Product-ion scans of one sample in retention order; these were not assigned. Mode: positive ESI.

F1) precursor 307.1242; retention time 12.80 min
mz,intensity
185.014,100
277.042,98
182.998,33
289.061,21
263.115,20
278.096,13
262.048,12
279.999,12
289.954,8
275.106,7
197.163,6

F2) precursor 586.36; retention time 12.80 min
mz,intensity
568.476,100
470.289,35
528.455,21
448.512,12
462.438,11
510.387,10
404.322,9
484.069,8
516.547,8
569.321,7
550.379,7
496.914,7
402.333,7
470.830,4

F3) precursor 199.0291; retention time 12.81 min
mz,intensity
97.007,100
82.918,100
157.906,98
121.027,63
68.903,53
92.955,49
106.981,48
80.879,44
110.965,42
95.008,41
99.913,32
127.993,32
86.043,30
113.958,30
181.178,24
125.036,24
156.116,20
163.073,20
135.076,16
70.994,16
108.985,15
83.876,15
142.091,13
180.113,13
96.023,10
84.992,9
139.067,9
98.067,8

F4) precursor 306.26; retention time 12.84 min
mz,intensity
185.017,100
277.107,83
289.054,82
182.994,29
263.148,13
262.099,11
275.244,11
288.338,9
145.009,7
197.017,5

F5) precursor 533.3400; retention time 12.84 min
mz,intensity
524.706,100
516.137,36
480.734,8
472.471,8
516.889,7
515.106,7
523.902,6
307.032,5
215.070,5
503.331,4
220.971,4
273.770,4
469.832,4

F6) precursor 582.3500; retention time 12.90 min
mz,intensity
221.059,100
199.122,53
243.037,40
177.035,29
308.978,25
265.057,25
560.324,21
538.149,20
371.057,16
441.147,15
529.140,15
503.399,12
564.131,8
373.978,8
285.979,8
541.651,7
545.584,7
538.928,7
573.088,7
228.915,6
353.180,6
351.947,6
459.235,6
339.085,5
414.947,5
516.786,5
565.099,5
553.389,5

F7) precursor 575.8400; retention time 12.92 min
mz,intensity
236.820,100
470.443,77
405.711,73
287.219,73
566.846,69
539.284,62
317.351,61
524.797,59
199.031,53
316.266,50
221.146,47
531.773,46
265.151,43
557.241,38
529.140,37
525.497,37
559.612,37
565.733,36
526.917,35
487.921,35
385.302,33
461.001,30
545.875,30
483.085,30
191.220,29
412.695,28
560.181,27
485.180,27

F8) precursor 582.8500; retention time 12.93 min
mz,intensity
242.859,100
221.015,91
264.988,70
199.079,55
538.249,39
177.109,37
560.508,34
565.095,31
309.085,26
516.075,22
352.935,20
483.238,20
286.990,19
538.860,19
528.990,17
283.243,17
371.270,16
443.486,15
440.981,12
309.724,11
373.990,11
516.800,11
564.287,10
551.853,10
531.343,10
544.056,9
239.186,8
574.000,8

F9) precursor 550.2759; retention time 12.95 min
mz,intensity
532.092,100
416.145,83
514.129,48
496.222,37
434.002,25
373.204,21
391.194,21
409.252,9
293.199,7

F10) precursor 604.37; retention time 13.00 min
mz,intensity
221.171,100
265.036,71
582.298,56
586.427,50
506.913,41
529.312,39
243.209,36
287.230,34
441.155,32
199.150,32
353.897,31
551.157,31
283.203,27
491.509,27
485.135,26
541.999,23
560.235,21
351.013,19
587.471,18
220.082,17
352.825,16
421.288,16
573.202,15
317.919,15
219.249,12
558.413,11
503.453,11
570.872,11

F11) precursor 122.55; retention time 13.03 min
mz,intensity
105.120,100
104.081,70

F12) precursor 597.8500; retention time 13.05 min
mz,intensity
580.044,100
579.029,94
235.055,75
525.807,64
357.892,60
367.262,56
183.820,49
199.195,49
566.427,46
575.582,38
546.573,37
175.198,34
562.481,31
574.907,31
515.172,29
536.238,27
328.149,27
553.666,25
221.211,24
509.894,23
569.409,23
207.219,22
390.244,21
265.295,21
278.799,21
543.745,21
588.888,19
273.306,19

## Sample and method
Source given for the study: sea water
Mass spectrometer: TSQ Vantage (Thermo Scientific)
Run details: setting: coastal bay, surface water; material: surface seawater; method: reverse phase LC, TSQ Vantage SRM, ESI
Dataset: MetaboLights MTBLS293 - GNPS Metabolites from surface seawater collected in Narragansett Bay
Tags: sea water
